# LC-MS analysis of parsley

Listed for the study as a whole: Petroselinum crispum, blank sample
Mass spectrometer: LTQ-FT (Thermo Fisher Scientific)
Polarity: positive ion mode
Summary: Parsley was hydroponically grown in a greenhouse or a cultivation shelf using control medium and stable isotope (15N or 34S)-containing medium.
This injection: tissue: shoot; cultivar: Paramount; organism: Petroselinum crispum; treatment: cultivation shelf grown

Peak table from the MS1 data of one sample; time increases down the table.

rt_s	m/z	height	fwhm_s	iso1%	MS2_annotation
4518	477.6063	5.0e5	25	15
4518	516.9734	1.6e5	29	-
4518	552.8961	1.6e5	14	-
4518	691.1228	1.5e5	10	-
4520	573.1751	1.6e6	15	32
4520	203.0338	3.1e5	20	17
4520	203.0330	2.0e5	13	18
4520	614.7407	1.5e5	27	-
4521	287.0910	1.2e7	26	13
4521	600.1346	7.6e5	21	67
4521	964.8259	2.2e5	30	-
4521	614.3157	2.1e5	12	-
4521	328.1177	1.9e5	10	-
4521	552.8865	1.8e5	10	-
4521	562.9526	1.8e5	27	-
4521	691.1027	1.8e5	12	-
4521	878.2334	1.7e5	21	95
4521	967.4207	1.7e5	30	-
4521	843.0971	1.6e5	26	-
4523	735.1909	6.8e5	21	93
4523	592.1487	4.9e5	25	82
4523	478.1079	2.8e5	23	-
4523	750.2045	1.7e5	14	-
4524	601.1380	2.3e5	20	-
4530	552.8769	1.5e5	20	-
4532	746.2805	2.1e5	16	40
4535	535.1961	1.5e5	17	35
4559	679.3896	2.3e5	16	30
4562	220.1694	2.4e5	8	14
4570	220.1694	5.1e5	15	15
4579	220.1695	4.9e5	15	-
4637	518.3236	4.8e5	22	25
4679	1102.8191	6.4e5	23	20
4679	1102.5688	4.7e5	21	109
4679	1103.3205	3.8e5	23	8
4681	1102.3184	2.0e5	23	-
4697	478.2921	1.5e6	18	22
4699	341.2110	1.9e5	20	20
4700	359.2215	1.8e5	21	23
4712	599.4084	1.4e6	18	38
4746	655.3892	6.6e5	18	31
4746	672.4161	2.8e5	20	33
4746	637.3792	1.6e5	18	31
4778	478.2920	1.8e6	19	21
4800	234.1851	5.0e5	15	14
4802	599.4088	2.7e5	20	44
4808	234.1852	4.6e5	17	17
4894	520.3388	2.8e6	24	24
4924	583.4135	2.6e6	16	37
4961	433.2580	1.1e6	23	24
4962	455.2403	1.9e5	31	-
4965	355.2267	3.9e5	20	26
4965	373.2372	3.8e5	18	25
4988	1039.6743	2.3e5	20	56
4991	520.3387	4.2e6	25	22
5025	454.2921	1.7e6	22	19	LPE 16:0, C21H44NO7P [M+H]+
5051	343.2267	1.7e5	20	28
5154	248.2008	1.6e5	14	20
5163	233.0444	1.9e5	12	11
5165	301.1069	3.2e5	24	16
5217	203.0331	2.9e5	24	17
5219	203.0338	4.6e5	26	11
5220	244.0603	1.8e5	16	18
5221	560.1589	2.0e5	21	74
5223	271.0963	6.7e5	26	17
5333	658.4160	1.6e5	24	35
5367	991.6731	2.2e5	30	52
5369	496.3389	2.9e6	41	22
5412	522.3553	1.7e5	38	-
5443	726.4422	2.0e5	18	38
5502	601.4254	1.9e5	18	43
5502	583.4148	1.7e5	18	46
5509	618.4273	8.3e5	28	40
5599	522.3553	2.3e5	59	28
5638	583.4148	1.8e5	23	39
5640	618.4275	7.6e5	29	38
5682	645.4002	2.1e5	35	40
5684	699.4508	3.1e5	40	-
5689	698.4468	9.1e5	40	-
5689	663.4103	2.9e5	34	35
5691	719.3770	3.2e5	42	-
5695	703.4030	2.6e5	40	38
5715	617.4202	1.6e5	92	-
5724	393.2034	6.7e5	25	20
5728	371.2215	3.5e5	22	-
5728	710.4476	2.3e5	19	43
5730	353.2110	4.2e5	22	-
5730	693.4209	1.5e5	21	39
5746	618.4278	5.4e5	31	40
5780	698.4476	1.5e5	31	38
5825	1066.9058	2.3e5	34	21
5827	1067.2399	1.7e5	31	10
5873	796.5216	1.5e5	47	46
5877	864.5266	1.5e5	19	47
5943	959.4931	3.0e5	28	49
5943	943.5193	1.5e5	30	53
5945	599.4090	1.4e6	59	-
5945	938.5623	9.1e5	26	52
5945	903.5266	3.2e5	22	57
5945	617.4205	2.8e5	53	40
